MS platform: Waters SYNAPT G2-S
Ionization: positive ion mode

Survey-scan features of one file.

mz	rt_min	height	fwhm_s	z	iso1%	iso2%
193.918	0.43	5.5e2	16	-	-	-
136.932	0.62	3.3e3	69	-	-	-
142.949	0.62	2.6e3	20	-	-	-
258.980	0.77	2.7e3	17	-	-	-
227.103	0.77	2.7e3	29	-	-	-
197.054	0.77	2.6e3	17	-	-	-
173.092	0.77	1.7e3	24	-	-	-
127.051	0.77	1.4e3	12	-	-	-
111.056	0.77	1.3e3	20	-	-	-
157.062	0.77	9.5e2	20	-	-	-
218.988	0.77	9.2e2	24	-	-	-
152.010	0.85	2.6e3	17	-	-	-
364.064	0.85	2.2e3	17	-	-	-
126.031	0.85	2.0e3	13	-	-	-
241.031	0.85	1.2e3	20	-	-	-
415.964	0.91	3.4e3	17	-	-	-
132.066	0.91	3.2e3	24	-	-	-
137.061	0.91	3.2e3	12	-	-	-
404.998	0.91	2.9e3	17	-	-	-
124.076	0.91	2.1e3	29	-	-	-
437.972	0.91	1.9e3	17	-	-	-
112.040	0.91	1.4e3	20	-	-	-
261.989	0.91	6.0e2	20	-	-	-
223.106	0.99	2.8e3	17	-	-	-
255.095	0.99	2.2e3	33	-	-	-
339.069	0.99	2.0e3	12	-	-	-
159.077	0.99	1.9e3	20	-	-	-
450.038	0.99	1.8e3	15	-	-	-
228.086	0.99	1.6e3	15	-	-	-
243.046	0.99	9.8e2	20	-	-	-
188.129	0.99	9.5e2	15	-	-	-
187.109	1.04	3.4e3	12	-	-	-
264.029	1.04	2.9e3	15	-	-	-
383.095	1.04	2.4e3	20	-	-	-
539.195	1.04	2.3e3	20	-	-	-
227.140	1.04	2.3e3	15	-	-	-
238.094	1.04	2.2e3	25	-	-	-
197.007	1.04	1.7e3	25	-	-	-
244.130	1.04	1.6e3	28	-	-	-
263.111	1.04	1.5e3	12	-	-	-
124.992	1.04	9.5e2	28	-	-	-
303.069	1.10	3.1e3	15	-	-	-
300.108	1.10	2.9e3	15	-	-	-
274.103	1.10	2.9e3	24	-	-	-
165.066	1.10	2.8e3	15	-	-	-
110.061	1.10	2.8e3	28	-	-	-
271.140	1.10	2.0e3	17	-	-	-
256.093	1.10	1.8e3	25	-	-	-
310.102	1.10	1.8e3	24	-	-	-
319.090	1.10	1.6e3	20	-	-	-
213.037	1.10	1.4e3	20	-	-	-
190.017	1.10	1.2e3	25	-	-	-
177.066	1.10	9.6e2	20	-	-	-
256.118	1.10	9.0e2	24	-	-	-
224.104	1.10	6.4e2	37	-	-	-
198.075	1.18	3.4e3	25	-	-	-
230.082	1.18	3.3e3	21	-	-	-
221.065	1.18	3.1e3	28	-	-	-
112.076	1.18	3.0e3	44	-	-	-
267.134	1.18	2.4e3	17	-	-	-
236.115	1.18	1.9e3	17	-	-	-
271.074	1.18	1.5e3	13	-	-	-
175.108	1.18	1.5e3	45	-	-	-
340.104	1.18	1.4e3	15	-	-	-
270.109	1.18	1.3e3	28	-	-	-
328.187	1.18	1.3e3	17	-	-	-
199.083	1.18	1.2e3	24	-	-	-
243.161	1.18	7.3e2	16	-	-	-
185.068	1.24	1.5e3	32	-	-	-
237.087	1.24	1.3e3	25	-	-	-
418.132	1.24	8.7e2	16	-	-	-
273.059	1.24	7.9e2	25	-	-	-
240.124	1.24	4.9e2	20	-	-	-
137.060	1.32	2.6e3	20	-	-	-
260.059	1.32	2.1e3	20	-	-	-
185.042	1.32	2.1e3	20	-	-	-
212.091	1.32	2.0e3	28	-	-	-
376.111	1.32	1.6e3	16	-	-	-
143.082	1.32	1.4e3	45	-	-	-
171.064	1.32	1.4e3	28	-	-	-
285.078	1.32	1.4e3	25	-	-	-
267.094	1.32	8.4e2	37	-	-	-
299.056	1.32	6.6e2	25	-	-	-
140.083	1.38	2.8e3	20	-	-	-
167.032	1.38	2.4e3	16	-	-	-
108.045	1.38	2.2e3	20	-	-	-
365.046	1.38	2.1e3	16	-	-	-
104.071	1.38	2.0e3	16	-	-	-
143.035	1.38	1.9e3	28	-	-	-
185.092	1.38	1.9e3	21	-	-	-
291.071	1.38	1.6e3	20	-	-	-
359.038	1.38	1.5e3	16	-	-	-
283.079	1.38	1.4e3	20	-	-	-
136.049	1.38	1.3e3	28	-	-	-
270.095	1.38	9.7e2	32	-	-	-
170.023	1.38	7.4e2	16	-	-	-
144.992	1.38	5.8e2	20	-	-	-
251.137	1.46	3.2e3	15	-	-	-
186.056	1.46	3.2e3	15	-	-	-
295.088	1.46	2.8e3	28	-	-	-
230.048	1.46	2.5e3	42	-	-	-
205.053	1.46	2.1e3	28	-	-	-
159.065	1.46	1.9e3	20	-	-	-
401.068	1.46	1.7e3	15	-	-	-
113.964	1.46	1.3e3	28	-	-	-
155.082	1.52	1.9e3	20	-	-	-
269.160	1.52	1.8e3	25	-	-	-
287.100	1.52	6.7e2	35	-	-	-
190.933	1.52	6.0e2	20	-	-	-
279.095	1.57	3.0e3	25	-	-	-
251.009	1.57	2.0e3	24	-	-	-
205.003	1.57	1.6e3	15	-	-	-
413.266	1.57	6.7e2	28	-	-	-
209.093	1.65	3.3e3	36	-	-	-
301.088	1.65	2.1e3	46	-	-	-
199.059	1.65	1.6e3	33	-	-	-
382.136	1.71	3.0e3	13	-	-	-
229.069	1.71	2.8e3	29	-	-	-
210.076	1.71	2.8e3	29	-	-	-
248.058	1.71	1.2e3	17	-	-	-
182.118	1.79	3.3e3	21	-	-	-
226.119	1.79	3.1e3	17	-	-	-
124.076	1.79	2.8e3	12	-	-	-
138.092	1.79	2.8e3	34	-	-	-
204.066	1.79	2.6e3	34	-	-	-
111.045	1.79	2.4e3	25	-	-	-
167.090	1.79	2.3e3	36	-	-	-
197.043	1.79	2.3e3	29	-	-	-
288.088	1.79	1.9e3	32	-	-	-
140.071	1.79	1.8e3	49	-	-	-
147.078	1.85	3.3e3	21	-	-	-
299.111	1.85	3.3e3	21	-	-	-
241.069	1.85	3.2e3	13	-	-	-
222.113	1.85	3.1e3	26	-	-	-
155.070	1.85	3.1e3	17	-	-	-
234.077	1.85	2.4e3	42	-	-	-
351.071	1.85	2.0e3	24	-	-	-
253.069	1.85	1.8e3	38	-	-	-
270.144	1.85	1.3e3	36	-	-	-
172.097	1.94	3.2e3	41	-	-	-
218.082	1.94	3.1e3	26	-	-	-
145.065	1.94	2.9e3	21	-	-	-
251.102	1.94	2.8e3	41	-	-	-
383.095	1.94	2.2e3	26	-	-	-
191.082	1.94	2.0e3	29	-	-	-
252.123	1.94	1.9e3	38	-	-	-
139.039	1.94	1.8e3	24	-	-	-
215.090	1.94	1.7e3	42	-	-	-
252.085	2.00	3.3e3	33	-	-	-
289.126	2.00	3.1e3	24	-	-	-
199.096	2.00	3.1e3	29	-	-	-
326.159	2.00	3.0e3	26	-	-	-
198.113	2.00	2.5e3	46	-	-	-
264.123	2.00	2.3e3	58	-	-	-
415.120	2.00	2.2e3	29	-	-	-
355.099	2.06	2.8e3	17	-	-	-
261.124	2.06	2.7e3	38	-	-	-
232.098	2.06	2.5e3	21	-	-	-
439.122	2.06	2.3e3	45	-	-	-
244.096	2.06	2.0e3	38	-	-	-
313.162	2.06	1.9e3	29	-	-	-
413.105	2.06	1.8e3	29	-	-	-
271.098	2.14	3.4e3	29	-	-	-
227.125	2.14	3.0e3	36	-	-	-
247.096	2.14	2.6e3	34	-	-	-
369.116	2.14	2.5e3	34	-	-	-
206.082	2.14	2.4e3	50	-	-	-
443.152	2.14	2.3e3	53	-	-	-
189.092	2.14	2.1e3	70	-	-	-
175.112	2.14	1.7e3	86	-	-	-
441.137	2.20	2.9e3	45	-	-	-
322.131	2.20	2.6e3	26	-	-	-
161.061	2.20	2.5e3	46	-	-	-
300.089	2.20	1.8e3	38	-	-	-
205.123	2.20	1.8e3	41	-	-	-
365.121	2.34	3.3e3	37	-	-	-
137.097	2.34	2.9e3	51	-	-	-
253.105	2.34	2.5e3	34	-	-	-
353.157	2.42	3.2e3	38	-	-	-
318.228	2.42	2.7e3	24	-	-	-
305.100	2.42	1.3e3	25	-	-	-
161.133	2.42	1.2e3	54	-	-	-
279.085	2.48	3.2e3	29	-	-	-
331.136	2.48	3.0e3	29	-	-	-
283.152	2.48	2.0e3	49	-	-	-
141.069	2.48	1.6e3	29	-	-	-
195.101	2.48	1.6e3	42	-	-	-
109.102	2.48	1.4e3	44	-	-	-
417.174	2.48	1.2e3	24	-	-	-
317.152	2.48	9.4e2	29	-	-	-
413.180	2.54	2.9e3	20	-	-	-
215.105	2.54	2.7e3	29	-	-	-
399.163	2.54	2.6e3	34	-	-	-
121.102	2.54	2.5e3	46	-	-	-
109.065	2.54	2.5e3	53	-	-	-
415.157	2.54	2.3e3	34	-	-	-
377.085	2.54	2.3e3	33	-	-	-
278.102	2.54	2.3e3	20	-	-	-
373.149	2.54	2.3e3	66	-	-	-
290.140	2.54	1.6e3	29	-	-	-
